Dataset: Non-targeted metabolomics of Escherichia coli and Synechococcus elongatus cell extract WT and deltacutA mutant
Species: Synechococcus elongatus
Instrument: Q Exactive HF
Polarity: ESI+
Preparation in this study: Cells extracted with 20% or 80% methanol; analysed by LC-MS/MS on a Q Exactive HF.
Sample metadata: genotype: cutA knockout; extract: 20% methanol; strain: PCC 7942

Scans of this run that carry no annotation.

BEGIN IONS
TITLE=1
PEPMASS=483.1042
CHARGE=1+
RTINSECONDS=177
257.0172 41
261.0282 99
279.0398 866
281.0541 50
295.0331 43
297.0503 999
302.0555 51
320.0647 54
440.0965 59
483.1039 226
END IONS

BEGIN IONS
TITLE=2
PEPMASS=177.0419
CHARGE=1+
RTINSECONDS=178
56.9654 71
57.0340 34
59.0496 42
71.9522 44
140.0234 88
149.0288 999
158.0341 426
165.0406 86
177.0420 37
END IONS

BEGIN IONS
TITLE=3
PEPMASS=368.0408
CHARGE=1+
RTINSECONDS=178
118.9434 55
255.9885 220
280.9965 232
295.0118 999
297.9987 89
303.3199 91
307.9823 83
309.9994 130
313.0222 170
337.0219 140
END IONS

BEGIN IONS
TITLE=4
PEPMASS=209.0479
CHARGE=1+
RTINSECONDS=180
54.0737 364
78.9706 434
89.8878 417
123.0236 504
135.0231 999
158.1303 371
166.0483 635
167.0556 627
203.9373 441
209.0459 954
END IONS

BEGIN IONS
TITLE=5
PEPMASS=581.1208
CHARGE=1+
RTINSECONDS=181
64.0163 46
175.9789 47
200.9046 45
218.7495 100
229.7929 47
303.0203 999
303.3172 78
316.9974 52
359.0464 400
END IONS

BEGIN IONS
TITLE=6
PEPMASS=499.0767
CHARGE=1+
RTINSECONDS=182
180.0761 63
198.0874 161
277.0016 77
295.0120 999
297.0273 54
318.0285 52
320.0071 140
338.0187 54
456.0697 39
499.0766 242
END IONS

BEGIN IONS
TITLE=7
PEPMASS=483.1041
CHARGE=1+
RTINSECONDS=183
239.0076 54
261.0297 74
279.0397 816
279.0739 53
281.0554 59
295.0355 62
297.0500 999
299.0661 39
302.0550 54
483.1049 176
END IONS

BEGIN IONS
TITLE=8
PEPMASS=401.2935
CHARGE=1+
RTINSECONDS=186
74.0970 999
119.1485 33
183.1620 127
217.2696 208
242.9696 33
303.3391 49
END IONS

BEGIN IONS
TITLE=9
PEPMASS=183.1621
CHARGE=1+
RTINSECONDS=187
57.0705 83
74.0969 999
84.0560 42
90.9036 35
116.9656 61
120.9141 37
146.9737 40
152.9399 50
155.0562 253
164.9845 103
END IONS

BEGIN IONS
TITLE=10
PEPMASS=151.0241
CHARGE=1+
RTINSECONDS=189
57.0101 234
57.0286 190
95.0861 245
103.0245 249
123.0801 440
133.0348 859
151.0241 999
END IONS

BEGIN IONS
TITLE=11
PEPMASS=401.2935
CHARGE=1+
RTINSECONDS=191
57.0706 62
74.0970 999
140.1384 59
183.1617 123
216.2255 60
217.2575 250
303.3240 100
END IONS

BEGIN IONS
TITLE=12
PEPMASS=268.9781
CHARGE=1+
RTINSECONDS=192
128.9679 31
149.0124 63
177.0059 34
268.9776 999
END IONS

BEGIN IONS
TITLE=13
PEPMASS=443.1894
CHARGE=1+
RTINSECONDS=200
120.8726 34
165.0644 878
166.0725 46
219.9896 121
222.0984 999
239.9080 36
END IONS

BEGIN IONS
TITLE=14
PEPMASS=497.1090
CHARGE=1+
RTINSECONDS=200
218.8414 70
276.0172 100
294.0279 999
294.0660 36
296.0439 54
317.0435 57
440.0739 121
497.1092 223
END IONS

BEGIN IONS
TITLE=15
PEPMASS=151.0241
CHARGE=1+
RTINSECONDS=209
95.0861 224
109.0647 222
123.0442 278
133.0347 999
151.0240 603
END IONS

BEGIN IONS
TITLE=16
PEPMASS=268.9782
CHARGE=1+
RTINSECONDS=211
149.0114 55
171.9417 36
224.3044 40
268.9773 999
END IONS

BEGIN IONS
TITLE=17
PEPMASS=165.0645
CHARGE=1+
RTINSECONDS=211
72.9376 41
73.9654 25
80.9455 35
82.9421 32
116.9645 38
118.9631 55
141.9792 139
165.0644 999
END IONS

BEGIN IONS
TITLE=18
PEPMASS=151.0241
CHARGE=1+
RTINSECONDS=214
67.8913 316
95.0494 252
133.0343 999
151.0241 742
END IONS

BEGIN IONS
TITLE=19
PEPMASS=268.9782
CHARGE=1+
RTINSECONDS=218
86.8977 33
101.0706 37
109.1007 33
149.0121 34
259.1894 32
268.9773 999
END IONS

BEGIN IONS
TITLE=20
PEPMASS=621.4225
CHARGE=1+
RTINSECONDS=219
74.0970 999
78.0386 66
147.1851 104
183.1624 573
185.1593 124
254.7754 60
303.3150 115
303.3508 88
433.1274 63
586.6766 82
END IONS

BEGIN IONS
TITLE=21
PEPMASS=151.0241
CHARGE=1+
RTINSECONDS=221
75.0443 252
103.0240 319
128.0194 312
133.0346 999
151.0242 720
END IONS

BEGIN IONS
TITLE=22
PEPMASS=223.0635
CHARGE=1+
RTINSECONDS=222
91.0575 180
131.0011 216
149.0123 417
165.0647 399
166.0483 999
166.0673 783
167.0560 547
207.0324 177
209.0117 170
223.0602 322
END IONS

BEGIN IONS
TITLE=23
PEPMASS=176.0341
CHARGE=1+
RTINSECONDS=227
56.9653 68
130.0116 48
139.0160 103
148.0210 999
157.0263 884
166.0311 41
END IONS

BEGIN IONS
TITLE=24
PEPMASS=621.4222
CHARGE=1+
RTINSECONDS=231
62.9439 54
74.0970 999
115.0310 73
147.1858 85
183.1622 623
185.1590 115
303.3291 92
416.3782 65
553.8857 73
END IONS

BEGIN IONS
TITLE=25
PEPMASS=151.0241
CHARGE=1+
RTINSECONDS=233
96.9025 302
103.0243 360
121.0353 419
133.0139 340
133.0346 999
151.0241 911
END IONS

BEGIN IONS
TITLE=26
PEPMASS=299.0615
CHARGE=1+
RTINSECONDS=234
88.0244 59
253.1942 61
265.0196 55
281.0516 95
283.0299 201
285.0302 126
291.1926 61
299.0611 999
END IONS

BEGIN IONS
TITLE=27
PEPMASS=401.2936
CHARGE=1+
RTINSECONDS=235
74.0969 999
183.1620 100
218.2180 128
303.3341 38
END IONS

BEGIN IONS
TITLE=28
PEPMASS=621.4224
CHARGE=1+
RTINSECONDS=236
63.0388 64
74.0969 999
147.1853 135
150.8254 55
183.1623 570
185.1587 99
222.0474 82
END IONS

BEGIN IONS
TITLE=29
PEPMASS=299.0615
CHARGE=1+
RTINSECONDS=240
73.0472 40
77.0265 37
221.0759 40
221.0956 62
267.0004 44
281.0509 80
283.0292 195
299.0614 999
END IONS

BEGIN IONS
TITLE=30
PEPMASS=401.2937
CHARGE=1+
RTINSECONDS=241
74.0970 999
147.1851 41
183.1621 121
216.8972 201
303.3119 52
303.3446 33
END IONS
